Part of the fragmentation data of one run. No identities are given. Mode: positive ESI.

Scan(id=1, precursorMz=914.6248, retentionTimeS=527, ions=[(104.080, 63), (132.079, 16), (179.161, 23), (184.055, 38), (257.213, 35), (275.226, 28), (280.253, 35), (376.321, 26), (394.323, 35), (447.279, 28), (493.274, 81), (494.279, 21), (510.390, 74), (511.393, 17), (536.479, 18), (552.269, 21), (554.489, 41), (555.493, 24), (565.247, 16), (572.506, 37), (573.505, 21), (579.259, 45), (580.267, 22), (607.254, 51), (639.280, 95), (640.290, 27), (743.474, 15), (885.560, 78), (886.562, 35), (896.618, 15), (910.567, 32), (910.721, 95), (911.564, 38), (911.721, 100), (912.570, 17), (912.719, 59)])

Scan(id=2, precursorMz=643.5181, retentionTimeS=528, ions=[(95.058, 6), (109.075, 6), (119.061, 4), (126.008, 3), (133.078, 3), (161.112, 4), (245.213, 6), (256.251, 5), (262.240, 73), (263.243, 15), (264.256, 12), (280.252, 26), (281.253, 5), (325.203, 4), (327.221, 11), (334.303, 6), (339.185, 5), (341.199, 23), (342.202, 5), (343.212, 4), (355.184, 3), (357.197, 7), (500.481, 98), (501.483, 36), (502.494, 18), (503.499, 4), (518.490, 100), (519.495, 36), (520.502, 23), (521.513, 7), (522.520, 20), (625.503, 5), (640.514, 9), (640.557, 7), (641.422, 8), (641.518, 8)])

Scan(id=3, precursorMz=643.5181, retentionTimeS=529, ions=[(81.041, 3), (95.058, 4), (109.076, 4), (121.077, 5), (126.007, 4), (133.079, 3), (135.094, 3), (163.130, 2), (245.213, 3), (256.249, 5), (262.240, 61), (263.243, 11), (264.256, 15), (280.252, 25), (281.253, 7), (325.196, 3), (327.220, 14), (339.184, 7), (341.198, 11), (343.216, 6), (357.195, 10), (383.362, 3), (500.479, 94), (501.482, 40), (502.493, 17), (503.499, 5), (518.491, 100), (519.495, 36), (520.502, 23), (521.511, 5), (522.523, 15), (625.510, 4), (640.518, 9), (641.431, 6), (641.523, 4), (641.564, 3)])

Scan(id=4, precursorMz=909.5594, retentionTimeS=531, ions=[(104.080, 1), (184.056, 1), (207.983, 1), (313.265, 1), (314.263, 1), (347.088, 1), (653.314, 3), (654.316, 1), (659.362, 6), (660.367, 3), (661.370, 1), (747.500, 1), (748.512, 1), (909.559, 100)])

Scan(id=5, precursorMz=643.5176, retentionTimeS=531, ions=[(83.057, 2), (97.075, 4), (107.062, 3), (109.076, 3), (119.062, 3), (121.077, 2), (126.009, 3), (133.079, 4), (245.212, 5), (256.250, 5), (262.240, 67), (263.243, 14), (264.256, 11), (265.255, 3), (280.252, 26), (281.255, 6), (325.206, 3), (327.221, 6), (334.301, 4), (339.184, 4), (341.200, 10), (343.216, 7), (357.198, 4), (500.479, 100), (501.482, 36), (502.493, 12), (503.495, 4), (518.490, 99), (519.496, 36), (520.500, 15), (522.522, 11), (625.509, 3), (640.524, 5), (640.558, 6), (641.418, 6), (641.518, 5)])

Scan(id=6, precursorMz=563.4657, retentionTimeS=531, ions=[(79.027, 3), (93.044, 4), (95.059, 6), (99.055, 3), (107.059, 5), (109.075, 7), (119.061, 4), (121.077, 4), (123.092, 6), (135.094, 13), (136.097, 3), (137.110, 5), (145.081, 4), (147.096, 4), (149.111, 10), (159.096, 4), (173.114, 2), (205.179, 7), (215.164, 20), (216.165, 4), (233.175, 18), (234.178, 3), (239.223, 5), (257.233, 4), (275.242, 2), (282.266, 5), (307.217, 21), (308.218, 3), (309.313, 3), (310.300, 9), (311.304, 3), (313.263, 100), (314.266, 20), (545.455, 5), (560.527, 2), (561.468, 2)])

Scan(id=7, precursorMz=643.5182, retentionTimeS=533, ions=[(95.058, 4), (97.075, 2), (109.076, 2), (119.060, 2), (121.077, 2), (123.093, 3), (126.008, 3), (133.079, 4), (245.213, 3), (256.248, 3), (262.240, 70), (263.243, 14), (264.255, 6), (280.252, 25), (281.254, 6), (325.204, 2), (327.217, 5), (328.223, 2), (334.301, 2), (339.183, 3), (341.199, 5), (343.216, 4), (500.480, 89), (501.482, 38), (502.490, 13), (503.497, 3), (518.490, 100), (519.494, 35), (520.501, 12), (521.505, 3), (522.523, 7), (625.507, 4), (640.516, 4), (640.564, 2), (641.422, 4), (641.513, 2)])

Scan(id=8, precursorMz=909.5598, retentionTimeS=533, ions=[(104.080, 9), (132.079, 3), (184.056, 8), (207.983, 4), (313.262, 2), (321.309, 2), (327.220, 2), (367.181, 3), (390.028, 2), (403.161, 2), (423.208, 2), (518.490, 2), (556.485, 2), (583.364, 2), (591.474, 2), (601.523, 4), (602.513, 2), (653.324, 3), (659.354, 5), (660.375, 3), (680.469, 2), (681.481, 2), (687.482, 2), (707.499, 2), (738.544, 4), (768.604, 2), (769.495, 4), (770.504, 4), (851.577, 3), (888.725, 2), (906.751, 4), (907.513, 2), (907.601, 2), (907.705, 3), (907.744, 3), (909.561, 100)])

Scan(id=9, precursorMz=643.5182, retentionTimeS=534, ions=[(81.040, 2), (83.057, 2), (94.038, 2), (95.058, 3), (97.074, 2), (109.076, 2), (119.061, 3), (121.078, 2), (123.093, 1), (126.007, 1), (133.078, 3), (147.097, 2), (161.112, 2), (245.214, 3), (256.251, 3), (262.240, 64), (263.243, 14), (264.255, 4), (280.252, 25), (281.255, 4), (327.219, 2), (334.303, 5), (339.184, 1), (341.199, 3), (500.480, 91), (501.483, 36), (502.489, 10), (503.496, 1), (518.491, 100), (519.494, 36), (520.500, 9), (522.524, 3), (625.506, 4), (640.512, 2), (640.568, 1), (641.433, 1)])

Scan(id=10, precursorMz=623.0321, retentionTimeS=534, ions=[(289.932, 4), (331.944, 7), (351.952, 5), (393.965, 15), (413.971, 11), (415.967, 9), (455.984, 11), (475.991, 15), (477.986, 24), (540.005, 75), (541.007, 10), (558.016, 21), (623.032, 100)])

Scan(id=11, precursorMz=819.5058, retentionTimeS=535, ions=[(86.069, 1), (128.120, 1), (146.960, 5), (161.114, 1), (184.055, 28), (185.059, 1), (321.306, 1), (333.235, 1), (383.359, 1), (517.275, 22), (518.278, 5), (519.280, 1), (521.308, 1), (543.290, 6), (544.292, 3), (545.291, 1), (591.497, 1), (613.555, 2), (614.560, 1), (624.569, 1), (635.533, 4), (636.537, 2), (637.529, 1), (639.572, 1), (687.484, 1), (759.531, 12), (760.533, 6), (761.541, 3), (763.514, 2), (798.593, 3), (799.594, 2), (815.620, 1), (816.601, 6), (816.672, 1), (817.607, 3), (819.505, 100)])

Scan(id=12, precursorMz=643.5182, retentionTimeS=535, ions=[(79.025, 1), (81.042, 1), (83.057, 1), (91.027, 1), (94.038, 1), (95.059, 4), (97.074, 3), (105.043, 1), (109.076, 2), (111.092, 1), (119.061, 2), (121.077, 1), (123.093, 1), (126.008, 3), (133.078, 3), (135.093, 1), (138.008, 1), (147.096, 1), (245.213, 3), (256.251, 4), (262.240, 69), (263.244, 14), (264.251, 1), (280.252, 25), (281.256, 5), (334.301, 3), (335.305, 1), (500.480, 97), (501.483, 38), (502.487, 8), (518.491, 100), (519.494, 38), (520.499, 8), (522.523, 1), (625.506, 4), (626.509, 2)])

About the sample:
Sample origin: Sarcophyton glaucum
Acquired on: maXis
Preparation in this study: Dried coral extracted with dichloromethane-methanol (1:1); reverse-phase C18 LC, ESI positive mode on a Bruker maXis QTOF.
Run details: method: C18 reverse phase, ESI positive, maXis; material: soft coral, dried; setting: marine, 5-30 m depth; extract: dichloromethane-methanol (1:1)
Dataset: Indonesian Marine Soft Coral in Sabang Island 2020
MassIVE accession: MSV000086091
